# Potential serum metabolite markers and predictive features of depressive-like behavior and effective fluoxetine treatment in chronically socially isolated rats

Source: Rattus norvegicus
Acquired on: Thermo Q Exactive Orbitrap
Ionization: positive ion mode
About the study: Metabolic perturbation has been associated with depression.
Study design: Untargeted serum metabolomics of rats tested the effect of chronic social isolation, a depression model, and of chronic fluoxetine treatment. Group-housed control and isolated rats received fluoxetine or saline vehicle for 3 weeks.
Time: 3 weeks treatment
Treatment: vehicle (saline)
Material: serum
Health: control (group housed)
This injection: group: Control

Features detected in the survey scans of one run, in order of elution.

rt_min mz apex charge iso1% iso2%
16.51 130.0972 4.5e6 1 6 -
16.51 176.1159 4.2e6 1 6 1
16.51 158.0920 4.0e6 1 6 3
16.51 84.0635 3.6e6 - - -
16.51 197.1003 2.8e6 1 5 -
16.62 170.0920 3.6e7 1 7 -
16.62 191.1385 4.1e6 1 8 -
16.73 81.0446 5.2e6 - - -
16.73 302.1336 1.9e6 1 12 -
16.89 147.1124 3.2e8 1 0 -
16.89 130.0860 1.6e8 1 0 -
16.89 83.0602 7.0e7 - - -
16.89 148.1156 2.2e7 1 2 1
16.89 84.0805 1.7e7 1 5 -
16.89 155.1265 1.2e7 - - -
16.89 131.0892 1.1e7 1 2 -
16.89 129.1019 6.0e6 1 3 -
16.89 137.1031 5.8e6 - - -
16.89 100.0754 3.7e6 - - -
17.06 246.1805 6.3e6 1 11 -
17.11 241.1288 2.2e6 1 10 -
17.27 189.1594 8.4e7 1 10 -
17.27 133.0969 5.2e7 1 0 -
17.27 116.0704 2.7e7 1 6 -
17.27 115.0864 5.6e6 1 6 -
17.27 81.0446 4.9e6 - - -
17.27 70.0651 3.6e6 1 5 -
17.27 134.1002 2.9e6 1 6 -
17.33 83.0602 5.8e7 1 6 -
17.44 123.0852 1.9e6 - - -
17.55 84.0635 2.3e6 - - -
17.72 81.0446 4.5e6 - - -
17.88 100.0755 5.9e6 - - -
18.10 309.1648 5.7e6 1 12 2
18.16 83.0602 5.1e7 - - -
18.21 123.0852 2.1e6 - - -
18.27 74.0963 2.0e6 - - -
18.49 123.0852 2.4e6 - - -
18.49 104.1067 1.9e6 - - -
18.54 83.0602 5.0e7 1 5 -
18.60 83.0603 4.6e7 1 5 -
18.60 81.0446 4.3e6 - - -
18.82 83.0603 4.3e7 - - -
19.04 123.0852 2.4e6 - - -
19.15 74.0963 1.9e6 - - -
19.20 224.0831 2.1e6 1 13 32
19.53 83.0602 5.6e7 1 0 -
19.58 238.0987 1.2e7 1 14 32
19.58 84.0635 2.7e6 - - -
19.58 74.0963 2.1e6 - - -
19.64 81.0446 4.1e6 - - -
19.64 182.9847 1.9e6 - - -
19.69 112.0867 3.7e7 1 0 -
19.69 95.0602 4.4e6 1 5 -
19.69 113.0900 2.0e6 1 3 -
19.75 83.0602 4.7e7 1 0 -
19.80 123.0852 2.5e6 - - -
20.02 83.0602 4.5e7 - - -
20.02 104.1067 2.1e6 - - -
20.08 167.0124 1.0e7 1 5 1
20.08 81.0446 4.2e6 - - -
20.08 181.0280 2.7e6 1 6 -
20.13 208.0389 2.0e6 1 8 -
20.41 83.0602 4.8e7 - - -
20.41 100.0755 3.9e6 - - -
20.57 81.0447 3.4e6 - - -
20.90 100.0755 3.9e6 - - -
20.90 123.0852 2.2e6 - - -
20.95 81.0447 4.1e6 - - -
21.06 81.0447 3.4e6 - - -
21.39 123.0852 2.1e6 - - -
21.45 83.0602 4.2e7 - - -
21.50 72.0807 3.1e6 1 4 -
21.50 89.1071 2.5e6 1 4 -
21.78 123.0852 2.0e6 - - -
21.83 100.0755 3.7e6 - - -
22.28 100.0755 4.0e6 - - -
22.33 83.0602 4.0e7 - - -
22.39 123.0852 2.2e6 - - -
22.50 83.0602 5.2e7 - - -
22.72 100.0755 4.1e6 - - -
22.77 81.0446 4.3e6 1 5 2
22.77 104.1067 2.8e6 - - -
22.77 123.0852 2.3e6 - - -
22.77 74.0963 1.8e6 - - -
22.83 83.0602 5.3e7 1 5 -
22.88 182.9848 8.1e6 1 4 -
22.88 197.0004 4.7e6 1 5 -
22.88 154.9899 3.1e6 1 4 -
23.05 84.0635 2.5e6 - - -
23.21 81.0447 3.9e6 - - -
23.49 123.0852 2.3e6 - - -
23.54 100.0755 7.6e6 1 6 -
23.54 74.0963 2.1e6 1 5 -
23.60 83.0602 4.6e7 - - -
23.87 81.0447 4.1e6 - - -
23.87 104.1067 3.2e6 - - -
23.87 123.0852 2.4e6 - - -
23.93 83.0602 5.0e7 - - -
24.26 104.1068 2.1e6 - - -
24.31 83.0604 2.9e7 - - -
24.42 182.9848 5.5e6 1 4 7
24.42 144.9818 3.1e6 1 4 43
24.42 197.0004 2.8e6 1 5 12
24.42 104.1068 2.8e6 - - -
24.42 154.9898 2.0e6 1 4 -
24.48 83.0602 4.7e7 - - -
24.48 123.0852 2.3e6 - - -
24.48 74.0963 2.1e6 - - -
24.48 95.0602 1.9e6 - - -
24.75 83.0602 5.0e7 - - -
24.81 104.1068 2.2e6 - - -
25.03 95.0602 2.0e6 - - -
25.14 81.0448 3.9e6 - - -
25.35 83.0602 6.1e7 1 5 -
25.41 100.0755 5.0e6 - - -
25.58 104.1068 2.1e6 - - -
25.58 123.0852 1.9e6 - - -
26.07 83.0602 6.0e7 1 5 -
26.07 81.0447 5.7e6 - - -
26.18 95.0602 2.6e6 - - -
26.29 104.1068 1.9e6 - - -
26.35 81.0447 6.0e6 - - -
26.46 83.0602 6.0e7 - - -
26.46 95.0602 3.0e6 - - -
26.46 104.1067 2.8e6 - - -
26.57 83.0602 6.1e7 - - -
26.73 81.0447 7.0e6 1 5 1
26.73 104.1067 2.7e6 - - -
26.95 83.0602 6.5e7 1 5 -
27.01 104.1068 3.1e6 - - -
27.06 95.0602 3.2e6 - - -
27.28 83.0602 7.8e7 - - -
27.67 81.0447 7.9e6 1 5 1
27.67 95.0602 3.4e6 - - -
27.94 104.1068 3.0e6 1 7 -
28.00 83.0602 7.8e7 - - -
28.00 95.0602 3.1e6 - - -
28.28 83.0602 8.9e7 - - -
28.56 83.0602 1.0e8 1 5 -
28.56 95.0602 2.9e6 - - -
28.67 100.0755 4.9e6 - - -
29.00 95.0602 2.4e6 - - -
29.06 83.0602 1.2e8 1 5 -
29.12 61.0398 2.1e6 - - -
29.17 100.0755 4.7e6 - - -
29.29 104.1068 2.7e6 - - -
29.29 61.0398 2.1e6 - - -
29.34 83.0602 9.8e7 - - -
29.51 81.0447 5.7e6 - - -
29.62 83.0602 7.4e7 1 6 -
30.55 95.0602 2.4e6 - - -
30.61 81.0447 5.2e6 1 5 1
30.73 100.0755 3.0e6 - - -
30.84 83.0602 4.4e7 - - -
31.02 100.0755 3.8e6 - - -
31.08 81.0447 6.3e6 - - -
31.14 83.0602 5.4e7 1 5 -
31.43 81.0447 5.6e6 - - -
31.66 95.0601 2.1e6 - - -
31.78 100.0755 3.5e6 - - -
31.90 95.0602 2.6e6 - - -
32.31 81.0447 5.7e6 - - -
32.66 100.0755 2.6e6 - - -
